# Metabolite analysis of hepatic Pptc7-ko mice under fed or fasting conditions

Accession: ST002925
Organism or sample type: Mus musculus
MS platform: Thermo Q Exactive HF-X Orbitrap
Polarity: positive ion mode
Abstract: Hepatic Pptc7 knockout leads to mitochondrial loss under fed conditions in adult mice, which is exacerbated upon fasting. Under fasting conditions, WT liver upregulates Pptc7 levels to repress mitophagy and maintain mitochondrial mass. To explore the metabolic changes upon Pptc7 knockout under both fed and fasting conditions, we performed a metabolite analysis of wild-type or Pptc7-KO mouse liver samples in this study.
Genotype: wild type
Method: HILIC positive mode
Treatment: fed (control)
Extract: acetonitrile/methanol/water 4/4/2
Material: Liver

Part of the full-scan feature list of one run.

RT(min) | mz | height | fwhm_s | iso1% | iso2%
7.38 | 792.589 | 9.0e5 | 3 | 66 | -
7.38 | 904.535 | 7.1e5 | 4 | - | -
7.38 | 800.987 | 6.7e5 | 3 | - | -
7.38 | 812.204 | 6.5e5 | 4 | - | -
7.38 | 864.621 | 6.4e5 | 3 | 67 | -
7.38 | 829.052 | 6.1e5 | 3 | - | -
7.38 | 819.065 | 5.7e5 | 6 | - | -
7.38 | 923.508 | 4.1e5 | 4 | - | -
7.38 | 837.543 | 4.0e5 | 4 | - | -
7.38 | 424.776 | 3.1e5 | 4 | - | -
7.39 | 816.549 | 8.8e5 | 3 | 97 | -
7.39 | 806.057 | 6.9e5 | 3 | - | -
7.39 | 102.034 | 6.5e5 | 11 | - | -
7.39 | 814.045 | 5.4e5 | 3 | 85 | -
7.39 | 825.540 | 4.4e5 | 2 | - | -
7.40 | 792.552 | 2.1e6 | 3 | 70 | -
7.40 | 886.551 | 8.3e5 | 3 | 47 | -
7.40 | 410.761 | 7.8e5 | 4 | - | -
7.40 | 805.051 | 7.1e5 | 3 | - | -
7.40 | 880.535 | 5.5e5 | 5 | - | -
7.41 | 768.552 | 1.8e6 | 3 | - | -
7.41 | 768.589 | 1.5e6 | 3 | 63 | -
7.41 | 818.506 | 8.8e5 | 5 | - | -
7.42 | 822.537 | 2.4e6 | 3 | 42 | -
7.42 | 824.554 | 2.3e6 | 3 | 39 | -
7.42 | 335.268 | 2.2e6 | 8 | 25 | -
7.42 | 800.616 | 1.9e6 | 3 | 52 | -
7.42 | 798.598 | 1.4e6 | 3 | 51 | -
7.42 | 807.065 | 6.7e5 | 2 | - | -
7.42 | 888.562 | 6.6e5 | 5 | - | -
7.43 | 890.582 | 5.4e5 | 4 | - | -
7.44 | 770.568 | 3.9e6 | 3 | 49 | -
7.44 | 794.566 | 2.1e6 | 6 | 50 | -
7.44 | 794.506 | 8.3e5 | 4 | 61 | -
7.44 | 791.552 | 5.9e5 | 3 | - | -
7.44 | 790.044 | 5.5e5 | 3 | 99 | -
7.44 | 398.761 | 1.8e6 | 4 | 53 | -
7.44 | 777.539 | 1.3e6 | 2 | 114 | -
7.44 | 779.050 | 7.5e5 | 2 | - | -
7.44 | 771.062 | 6.1e5 | 2 | - | -
7.44 | 788.031 | 5.5e5 | 3 | - | -
7.45 | 816.619 | 2.0e6 | 3 | 55 | 24
7.45 | 856.537 | 1.9e6 | 3 | 59 | -
7.45 | 875.506 | 1.3e6 | 3 | 60 | -
7.45 | 840.559 | 7.9e5 | 3 | - | -
7.45 | 125.000 | 3.8e5 | 3 | - | -
7.45 | 90.055 | 3.4e5 | 11 | - | -
7.45 | 957.511 | 3.3e5 | 4 | - | -
7.46 | 862.552 | 3.1e6 | 4 | 62 | -
7.46 | 746.567 | 2.8e6 | 4 | 56 | 14
7.46 | 781.052 | 2.4e6 | 3 | 58 | 27
7.46 | 769.557 | 1.2e6 | 6 | 120 | -
7.46 | 139.018 | 1.1e6 | 37 | - | -
7.46 | 240.027 | 7.7e5 | 15 | - | -
7.46 | 746.604 | 7.6e5 | 3 | 47 | -
7.46 | 878.522 | 4.8e5 | 3 | - | -
7.46 | 157.974 | 4.1e5 | 10 | - | -
7.46 | 938.538 | 4.1e5 | 3 | - | -
7.47 | 752.520 | 2.6e6 | 3 | 37 | -
7.47 | 865.527 | 2.2e6 | 3 | 40 | -
7.47 | 140.002 | 2.0e6 | 38 | - | -
7.47 | 241.025 | 1.9e6 | 13 | 6 | -
7.47 | 770.508 | 1.2e6 | 2 | - | -
7.47 | 767.541 | 1.1e6 | 2 | 48 | -
7.47 | 766.533 | 1.0e6 | 3 | - | -
7.47 | 867.541 | 7.9e5 | 2 | - | -
7.47 | 202.994 | 5.8e5 | 11 | - | -
7.47 | 139.988 | 4.1e5 | 18 | - | -
7.47 | 845.529 | 4.1e5 | 2 | - | -
7.47 | 881.501 | 3.8e5 | 3 | - | -
7.47 | 170.970 | 3.4e5 | 3 | - | -
7.48 | 836.542 | 3.3e6 | 3 | 53 | 26
7.48 | 281.952 | 2.2e6 | 13 | - | -
7.48 | 812.543 | 1.9e6 | 8 | 48 | 17
7.48 | 206.077 | 1.8e6 | 38 | 13 | 18
7.48 | 240.975 | 1.0e6 | 11 | - | -
7.48 | 422.324 | 1.0e6 | 4 | - | -
7.48 | 225.029 | 9.5e5 | 21 | - | -
7.48 | 720.552 | 6.8e5 | 2 | - | -
7.48 | 339.017 | 5.9e5 | 16 | - | -
7.48 | 297.926 | 4.8e5 | 9 | - | -
7.48 | 344.098 | 4.7e5 | 3 | - | -
7.48 | 357.987 | 4.7e5 | 9 | - | -
7.48 | 360.958 | 4.4e5 | 14 | - | -
7.48 | 242.023 | 4.1e5 | 10 | - | -
7.48 | 718.537 | 4.1e5 | 2 | - | -
7.48 | 323.039 | 3.8e5 | 13 | - | -
7.48 | 651.534 | 3.5e5 | 6 | 60 | -
7.48 | 282.948 | 3.4e5 | 11 | - | -
7.48 | 774.561 | 3.2e5 | 4 | - | -
7.49 | 685.435 | 2.4e6 | 9 | 45 | 11
7.49 | 370.295 | 1.8e6 | 9 | 23 | -
7.49 | 706.536 | 1.5e6 | 3 | 41 | -
7.49 | 304.007 | 1.4e6 | 17 | - | -
7.49 | 363.954 | 1.3e6 | 12 | - | -
7.49 | 808.512 | 1.3e6 | 8 | 50 | -
7.49 | 396.310 | 1.0e6 | 5 | 19 | -
7.49 | 280.954 | 9.9e5 | 13 | - | -
7.49 | 302.196 | 9.9e5 | 6 | 18 | -
7.49 | 701.409 | 9.6e5 | 4 | 54 | 18
